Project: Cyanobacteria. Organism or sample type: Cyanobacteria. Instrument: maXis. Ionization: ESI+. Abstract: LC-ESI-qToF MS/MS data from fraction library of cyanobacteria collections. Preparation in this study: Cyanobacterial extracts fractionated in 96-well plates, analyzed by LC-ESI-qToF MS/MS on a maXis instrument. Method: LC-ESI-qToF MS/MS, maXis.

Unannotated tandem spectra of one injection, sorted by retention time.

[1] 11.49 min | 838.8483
158.9609/0.32, 226.9516/1.00, 294.9437/0.13, 362.9340/0.18, 428.9307/0.10, 430.9122/0.14,
437.7762/0.10, 469.9267/0.13, 498.9044/0.16, 566.8890/0.35, 567.8863/0.12, 635.8825/0.26,
702.8732/0.12, 837.0206/0.10

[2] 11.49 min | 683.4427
149.0465/0.06, 158.9614/0.13, 175.9599/0.06, 189.0903/0.06, 283.0292/0.06, 294.9311/0.10,
355.0655/0.05, 357.0598/0.06, 357.1613/0.06, 454.2480/0.06, 492.8203/0.06, 681.4209/0.11,
681.4828/0.06, 683.4365/1.00

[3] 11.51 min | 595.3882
158.9656/0.19, 184.8880/0.09, 226.9546/0.12, 232.1063/0.10, 362.9256/0.13, 430.9012/0.15,
492.5500/0.08, 529.3158/0.09, 558.5527/0.09, 563.3514/0.09, 592.3956/0.08, 593.0153/0.09,
593.3615/0.21, 595.3807/1.00

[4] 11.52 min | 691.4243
158.9616/0.17, 207.0599/0.12, 226.9568/0.19, 252.8126/0.13, 271.0743/0.16, 299.2008/0.18,
310.1475/0.13, 396.2635/0.11, 455.3382/0.13, 511.8842/0.12, 687.4462/0.12, 688.6265/0.17,
689.4758/0.12, 691.4149/1.00

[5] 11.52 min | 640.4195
108.0798/0.30, 158.9655/0.17, 193.1567/0.18, 201.0922/0.12, 226.9521/0.20, 265.9593/0.20,
292.2027/0.12, 336.9214/0.13, 372.1381/0.13, 401.9402/0.18, 569.3080/0.29, 570.3198/0.16,
637.4199/0.16, 640.4111/1.00

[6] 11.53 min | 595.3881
158.9607/0.32, 182.9703/0.26, 184.8894/0.33, 226.9513/0.74, 265.9549/0.34, 282.3107/0.28,
320.8760/0.25, 325.0625/0.41, 339.2552/0.25, 425.1824/0.24, 430.9104/0.31, 525.2891/1.00,
526.2808/0.31, 558.5504/0.26

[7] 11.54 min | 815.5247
226.9525/1.00, 231.2171/0.84, 245.1038/0.79, 261.1793/0.93, 383.9141/0.79, 388.8551/0.84,
458.2572/0.88, 467.7902/1.00, 481.2733/1.00, 515.8688/0.91, 570.7691/0.86, 707.5019/0.90,
729.8140/0.93, 813.6258/0.83

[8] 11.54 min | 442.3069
185.0816/0.44, 226.9546/0.36, 244.2952/0.41, 261.1247/0.39, 265.9719/0.38, 275.1084/0.37,
287.3153/0.37, 315.1600/0.38, 317.8226/0.38, 336.7415/0.44, 399.2296/0.38, 406.6885/0.49,
439.1853/0.36, 439.5044/1.00

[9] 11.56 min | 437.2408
129.9819/0.92, 195.1214/0.94, 214.2537/0.85, 233.1063/0.88, 236.9753/0.83, 278.2855/0.85,
351.0947/0.96, 368.3861/1.00, 374.2654/0.94, 389.8526/0.98, 431.2756/0.90, 434.2876/0.88,
435.2144/0.90, 435.3787/0.85

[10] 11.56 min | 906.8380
158.9604/0.28, 226.9501/1.00, 265.9581/0.26, 362.9227/0.23, 430.9175/0.27, 498.8879/0.17,
605.8813/0.14, 634.8741/0.21, 702.8586/0.34, 770.8385/0.36, 885.5446/0.14, 887.5432/0.19,
903.5571/0.59, 904.5507/0.48

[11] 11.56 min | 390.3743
119.9978/0.43, 122.0625/0.56, 149.0205/0.44, 177.1124/0.53, 184.8812/0.49, 189.0804/0.50,
204.0849/0.47, 256.8520/0.43, 320.8619/1.00, 332.1699/0.43, 347.1602/0.49, 370.1990/0.59,
387.2281/0.50, 388.1998/0.52

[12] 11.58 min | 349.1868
174.0902/0.03, 257.7509/0.04, 267.2404/0.04, 281.0000/0.03, 318.6699/0.04, 326.1243/0.03,
338.8729/0.04, 347.1277/0.03, 347.1677/0.06, 347.2466/0.04, 349.1838/1.00

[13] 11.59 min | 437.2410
140.1445/0.05, 147.8557/0.05, 173.0755/0.05, 184.8826/0.04, 252.8901/0.06, 254.0546/0.05,
292.2094/0.05, 320.8618/0.05, 368.0680/0.04, 369.1685/0.04, 404.7512/0.05, 434.7618/0.05,
435.2166/0.07, 437.2367/1.00

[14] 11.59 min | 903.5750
226.9506/0.67, 362.9256/0.17, 430.9112/0.24, 634.8762/0.39, 702.8659/0.13, 770.8375/0.16,
770.8554/0.14, 770.8696/0.15, 826.5295/0.13, 853.5270/0.20, 885.5533/0.22, 886.5626/0.17,
887.5616/0.14, 903.5679/1.00

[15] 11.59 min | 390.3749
95.0738/0.13, 133.0879/0.18, 177.1127/0.12, 221.1472/0.13, 252.8853/0.14, 257.0676/0.11,
304.1793/0.13, 317.0873/0.12, 320.1469/0.17, 321.2438/0.13, 371.2224/0.27, 388.1980/0.16,
388.3950/0.25, 390.3706/1.00

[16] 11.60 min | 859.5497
158.9641/0.18, 226.9511/0.70, 294.8965/0.12, 368.3808/0.18, 430.9171/0.14, 438.5089/0.16,
441.2908/0.15, 494.5636/0.56, 495.5626/0.13, 495.5780/0.13, 554.8898/0.12, 556.8616/0.15,
855.5751/0.16, 859.5421/1.00

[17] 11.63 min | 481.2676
256.2593/0.04, 284.2898/0.04, 441.2941/0.11, 442.1837/0.03, 442.2925/0.12, 474.3003/0.03,
478.3568/0.03, 478.4912/0.05, 479.2437/0.03, 479.2842/0.04, 479.3684/0.04, 479.4183/0.03,
479.7634/0.04, 481.2617/1.00

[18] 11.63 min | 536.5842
158.9601/0.50, 189.0892/0.26, 242.2874/0.25, 265.9630/0.50, 284.2905/0.41, 371.2309/0.24,
461.2224/0.24, 465.2724/0.35, 492.5477/0.43, 494.5250/1.00, 520.5367/0.32, 533.5513/0.27,
534.3584/0.41, 534.5576/0.40

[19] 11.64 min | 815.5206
122.0980/0.09, 158.9688/0.09, 161.1085/0.09, 216.9224/0.09, 226.9460/0.24, 227.1052/0.08,
266.8848/0.10, 540.8840/0.15, 568.9511/0.09, 723.9405/0.10, 797.4870/0.09, 811.5450/0.10,
813.4738/0.13, 815.5117/1.00

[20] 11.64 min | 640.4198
129.9855/0.12, 226.9477/0.09, 254.1455/0.06, 283.2553/0.06, 428.1949/0.06, 436.0889/0.06,
446.2763/0.06, 569.3074/0.16, 570.3091/0.10, 573.3604/0.07, 582.8015/0.07, 591.3466/0.09,
637.4050/0.07, 640.4106/1.00

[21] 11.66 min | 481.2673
153.1333/0.15, 227.0038/0.20, 228.2771/0.14, 256.3212/0.28, 266.0260/0.35, 284.3561/0.17,
413.3641/0.19, 414.3617/0.21, 441.4020/1.00, 442.4053/0.33, 443.4696/0.15, 478.8517/0.15,
479.3521/0.15, 479.4112/0.21

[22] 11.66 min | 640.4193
130.0158/0.72, 159.0015/1.00, 227.0045/0.91, 282.0515/0.57, 301.0617/0.77, 497.9200/0.48,
505.8932/0.58, 513.5779/0.54, 569.4482/0.96, 595.6056/0.51, 637.8639/0.49, 638.0349/0.53,
638.5678/0.54, 638.8270/0.73

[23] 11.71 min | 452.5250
141.1670/0.80, 179.1394/0.80, 239.2112/0.68, 244.1872/0.70, 284.8807/0.68, 311.2529/0.79,
333.8098/0.70, 350.2750/0.93, 413.3908/1.00, 414.3627/0.68, 419.8426/0.73, 450.3211/0.82,
450.4226/0.95, 450.8450/0.93

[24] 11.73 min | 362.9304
130.0534/0.08, 131.1420/0.04, 158.9627/0.03, 158.9904/0.04, 159.0412/0.38, 227.0606/1.00,
228.0665/0.06, 295.0813/0.05, 295.1342/0.04, 305.2953/0.03, 360.3098/0.05, 361.1209/0.05,
361.3196/0.13, 361.4055/0.04

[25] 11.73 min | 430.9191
91.0195/0.04, 159.0396/0.16, 198.0669/0.04, 227.0601/1.00, 227.1135/0.05, 229.0679/0.07,
275.7605/0.04, 295.0863/0.04, 363.1034/0.09, 384.4411/0.05, 397.4219/0.04, 428.9428/0.05,
429.3776/0.07, 429.3898/0.06

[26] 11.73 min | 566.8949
159.0394/0.48, 198.0697/0.10, 214.2185/0.12, 227.0564/0.60, 266.0846/0.13, 295.0797/0.25,
363.1010/1.00, 364.1037/0.13, 364.1499/0.11, 402.1266/0.13, 431.1235/0.49, 529.5579/0.10,
550.8546/0.10, 564.6028/0.16

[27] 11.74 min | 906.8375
227.0602/1.00, 253.1971/0.15, 363.1024/0.27, 431.1175/0.32, 494.8095/0.17, 499.1380/0.18,
519.4958/0.19, 607.5480/0.14, 635.1716/0.18, 703.2077/0.24, 704.2188/0.14, 771.2096/0.20,
904.0026/0.51, 905.0059/0.47

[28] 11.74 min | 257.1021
121.0471/1.00, 146.1573/0.77, 189.1701/0.77, 208.1492/0.83, 213.2394/0.68, 225.1407/0.96,
240.2866/0.98

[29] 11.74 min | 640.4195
122.1551/0.39, 127.0975/0.49, 214.2185/0.45, 227.0600/1.00, 301.1080/0.36, 307.9516/0.37,
314.3531/0.36, 364.1005/0.40, 413.4508/0.40, 421.4431/0.44, 437.1722/0.38, 569.5861/0.81,
575.0461/0.38, 607.6667/0.40

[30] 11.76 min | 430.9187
159.0004/0.11, 227.0058/1.00, 228.0093/0.14, 295.0053/0.07, 311.3629/0.03, 312.3647/0.03,
320.9379/0.03, 363.0140/0.05, 428.3388/0.03, 428.3893/0.03, 428.4257/0.03, 428.4721/0.03,
429.2756/0.04, 429.3828/0.08

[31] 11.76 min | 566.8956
159.0000/0.36, 162.9827/0.13, 227.0046/1.00, 247.0298/0.12, 266.0264/0.21, 295.0106/0.17,
296.0216/0.11, 327.2825/0.11, 363.0148/0.74, 364.0132/0.18, 412.2962/0.11, 431.0184/0.39,
529.4402/0.11, 564.7414/0.17

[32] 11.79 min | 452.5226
141.1308/0.07, 213.1813/0.05, 228.2654/0.06, 240.2693/0.05, 247.1168/0.06, 256.3051/0.05,
284.3256/0.05, 316.0775/0.05, 357.1490/0.06, 371.6538/0.05, 393.2129/0.07, 413.2592/0.06,
450.7496/0.06, 452.5179/1.00

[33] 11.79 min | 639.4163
129.9872/0.07, 158.9657/0.11, 226.9546/0.12, 243.1128/0.07, 315.1759/0.08, 355.2933/0.08,
363.9269/0.11, 371.2319/0.07, 430.9112/0.08, 524.3049/0.08, 557.4188/0.08, 569.3057/0.11,
637.3778/0.08, 639.4075/1.00

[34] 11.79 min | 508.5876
93.0738/0.09, 200.1053/0.08, 242.2881/0.16, 243.2432/0.13, 255.9356/0.09, 314.7979/0.09,
353.0834/0.08, 376.9946/0.09, 437.2355/0.16, 466.5001/0.35, 469.3231/0.16, 492.5138/0.09,
506.5471/0.16, 508.5839/1.00

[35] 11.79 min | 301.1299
79.0052/0.37, 177.1177/0.44, 186.9937/0.47, 235.1724/0.47, 239.1938/0.39, 298.3495/0.26,
299.1273/0.62, 299.1509/0.73, 299.2250/1.00, 299.2571/0.48

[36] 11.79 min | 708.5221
226.9520/0.10, 363.1798/0.11, 401.9370/0.11, 439.2011/0.18, 495.2657/0.74, 496.2715/0.33,
497.2641/0.13, 551.3257/0.52, 552.3322/0.17, 607.3880/0.10, 608.3956/0.21, 663.4514/0.67,
664.4521/0.28, 708.5135/1.00

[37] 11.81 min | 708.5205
439.2019/0.28, 440.2045/0.08, 495.2635/1.00, 496.2669/0.35, 497.2721/0.05, 498.2799/0.06,
551.3243/0.48, 552.3299/0.25, 553.3339/0.06, 607.3900/0.19, 608.3895/0.10, 663.4534/0.73,
664.4506/0.25, 665.4585/0.08

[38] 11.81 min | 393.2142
151.0373/0.42, 158.9612/0.39, 216.0232/0.42, 222.0912/0.42, 226.9536/1.00, 255.9252/0.45,
273.2164/0.36, 312.3228/0.38, 324.9233/0.37, 345.2354/0.39, 377.0475/0.36, 384.8397/0.42,
391.1238/0.42, 391.1811/0.51

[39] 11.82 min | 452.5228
216.9222/0.06, 217.0160/0.08, 221.0869/0.07, 226.9551/0.07, 258.2707/0.06, 303.1408/0.06,
312.9422/0.06, 317.0999/0.07, 393.2048/0.06, 413.2524/0.06, 413.3470/0.07, 449.2029/0.06,
449.4265/0.07, 452.5164/1.00

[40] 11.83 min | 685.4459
663.4504/0.23, 664.4510/0.28, 683.4294/1.00

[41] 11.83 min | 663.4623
158.9595/0.07, 226.9499/0.16, 362.9199/0.09, 383.1402/0.17, 430.9058/0.07, 439.2014/0.61,
440.2040/0.19, 495.2646/1.00, 496.2648/0.29, 497.2636/0.07, 551.3254/0.16, 595.3601/0.07,
607.3896/0.56, 608.3927/0.17

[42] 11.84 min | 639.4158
129.9867/0.26, 226.9466/1.00, 265.9568/0.27, 273.1340/0.26, 327.1837/0.25, 333.9430/0.30,
362.9256/0.42, 403.9326/0.26, 435.2202/0.30, 466.1094/0.28, 569.3027/0.30, 570.3346/0.30,
633.3902/0.25, 636.4023/0.31

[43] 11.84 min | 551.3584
200.9472/0.12, 283.0540/0.10, 362.9255/0.10, 430.0085/0.10, 464.5183/0.10, 465.2425/0.16,
481.2578/0.44, 492.5312/0.10, 503.2456/0.12, 548.5710/0.26, 549.2871/0.10, 549.3283/0.10,
549.7744/0.11, 551.3533/1.00

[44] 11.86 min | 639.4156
129.9871/0.13, 252.1383/0.07, 265.9575/0.10, 268.9637/0.07, 283.2612/0.10, 304.1994/0.06,
362.9256/0.07, 401.9442/0.10, 553.2928/0.09, 557.2632/0.07, 570.3143/0.07, 636.7103/0.07,
637.3455/0.10, 639.4105/1.00

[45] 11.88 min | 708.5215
383.1386/0.02, 439.2000/0.08, 440.2039/0.03, 495.2639/0.43, 496.2670/0.13, 497.2689/0.02,
551.3273/0.20, 552.3313/0.09, 607.3881/0.11, 608.3918/0.06, 663.4526/0.65, 664.4554/0.33,
665.4572/0.06, 708.5110/1.00

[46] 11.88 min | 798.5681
107.0746/0.05, 122.0951/0.14, 132.1010/0.05, 132.9832/0.08, 136.0556/0.05, 136.1109/1.00,
137.1120/0.17, 138.1029/0.05, 226.9496/0.09, 463.2718/0.05, 727.4514/0.07, 728.4648/0.07,
796.5091/0.09, 797.0425/0.06

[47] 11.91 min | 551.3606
147.0788/0.30, 226.9416/0.35, 254.2940/0.33, 282.3065/0.32, 303.0744/0.35, 404.9206/0.28,
419.7071/0.32, 464.5117/0.35, 481.2544/1.00, 482.2634/0.28, 492.5450/0.48, 503.2270/0.27,
548.3139/0.50, 548.9106/0.30

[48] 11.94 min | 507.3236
165.0149/0.07, 240.2690/0.06, 304.9804/0.08, 363.1729/0.07, 374.2978/0.07, 375.7509/0.07,
437.2370/0.14, 438.2390/0.08, 441.2988/0.15, 470.3397/0.07, 496.3103/0.10, 504.5095/0.12,
505.3389/0.09, 507.3246/1.00

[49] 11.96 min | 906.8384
226.9500/1.00, 243.0937/0.15, 265.9587/0.12, 294.9362/0.11, 362.9251/0.23, 430.9128/0.16,
460.2285/0.15, 521.2360/0.15, 566.8885/0.36, 594.2720/0.11, 634.8779/0.20, 702.8589/0.11,
903.5669/0.17, 904.5638/0.22

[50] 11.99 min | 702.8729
114.0881/0.05, 158.9641/0.41, 226.9491/0.49, 294.9353/0.08, 362.9217/0.52, 430.9114/1.00,
431.9117/0.14, 498.8953/0.25, 566.8895/0.18, 569.3015/0.06, 663.4492/0.06, 699.4506/0.08,
699.5502/0.06, 699.7294/0.06

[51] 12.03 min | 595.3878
294.9438/0.05, 314.3430/0.07, 352.3662/0.06, 362.9279/0.07, 372.9753/0.05, 394.8897/0.06,
430.9240/0.11, 458.9465/0.06, 525.2850/0.22, 526.2870/0.15, 550.5994/0.06, 592.3221/0.06,
593.3563/0.07, 595.3836/1.00

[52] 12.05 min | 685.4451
158.9600/0.12, 226.9505/0.08, 305.1719/0.07, 333.9510/0.07, 362.2517/0.07, 400.9788/0.07,
496.2835/0.07, 601.2958/0.07, 614.3559/0.09, 682.6983/0.13, 683.0763/0.09, 683.4318/1.00,
683.6312/0.08, 685.4353/0.73

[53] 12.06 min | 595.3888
173.0749/0.10, 226.9494/0.29, 294.9570/0.11, 362.9269/0.09, 363.9355/0.11, 430.9127/0.10,
464.5219/0.10, 525.2960/0.13, 526.2772/0.09, 547.2765/0.10, 592.4512/0.09, 593.4027/0.11,
593.6338/0.12, 595.3801/1.00

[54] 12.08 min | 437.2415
149.0263/0.60, 200.7698/0.56, 214.2486/0.53, 252.8749/0.53, 265.9688/0.56, 300.9620/0.63,
301.1776/1.00, 302.1855/0.53, 349.1259/0.65, 367.2690/0.59, 385.8208/0.68, 388.8418/0.52,
426.9523/0.63, 434.2042/0.52

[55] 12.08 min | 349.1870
158.9635/0.58, 160.1375/0.64, 218.1730/0.72, 281.0056/0.79, 282.9540/0.57, 283.1985/0.72,
286.1131/0.70, 291.1342/0.54, 331.9244/0.50, 345.0509/0.50, 347.1346/0.84, 347.1628/0.50,
347.2541/1.00

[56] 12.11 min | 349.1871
185.1609/0.04, 202.0807/0.05, 212.0232/0.03, 231.0003/0.04, 275.1185/0.04, 293.1416/0.03,
304.2236/0.03, 347.0357/0.03, 347.1312/0.03, 347.1708/0.04, 349.1827/1.00

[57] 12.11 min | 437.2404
158.1567/0.07, 216.9227/0.05, 226.9527/0.08, 236.9886/0.05, 252.8815/0.07, 265.9593/0.05,
299.1799/0.07, 301.1796/0.06, 304.9670/0.07, 319.1417/0.06, 419.2564/0.05, 434.2877/0.05,
435.2187/0.15, 437.2351/1.00

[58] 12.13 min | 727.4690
157.0996/0.16, 183.0679/0.15, 226.9499/0.46, 252.8759/0.24, 320.8612/0.15, 420.8838/0.16,
498.9652/0.15, 519.0037/0.15, 677.5685/0.15, 685.4362/1.00, 686.4325/0.30, 687.4402/0.21,
725.2164/0.15, 725.4428/0.24

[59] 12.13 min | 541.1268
226.9522/0.48, 265.9623/1.00, 266.9651/0.54, 281.0502/0.41, 283.0467/0.41, 328.9543/0.43,
336.9328/0.54, 458.9438/0.42, 493.5500/0.49, 494.5319/0.55, 505.1009/0.40, 538.5759/0.72,
539.2584/0.42, 539.5940/0.48

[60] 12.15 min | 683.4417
133.0665/0.03, 156.1386/0.03, 158.9628/0.04, 226.9478/0.11, 227.1931/0.04, 303.1388/0.03,
318.1797/0.04, 430.9137/0.05, 447.9003/0.05, 591.3732/0.04, 664.4614/0.04, 681.4025/0.05,
681.7941/0.04, 683.4361/1.00
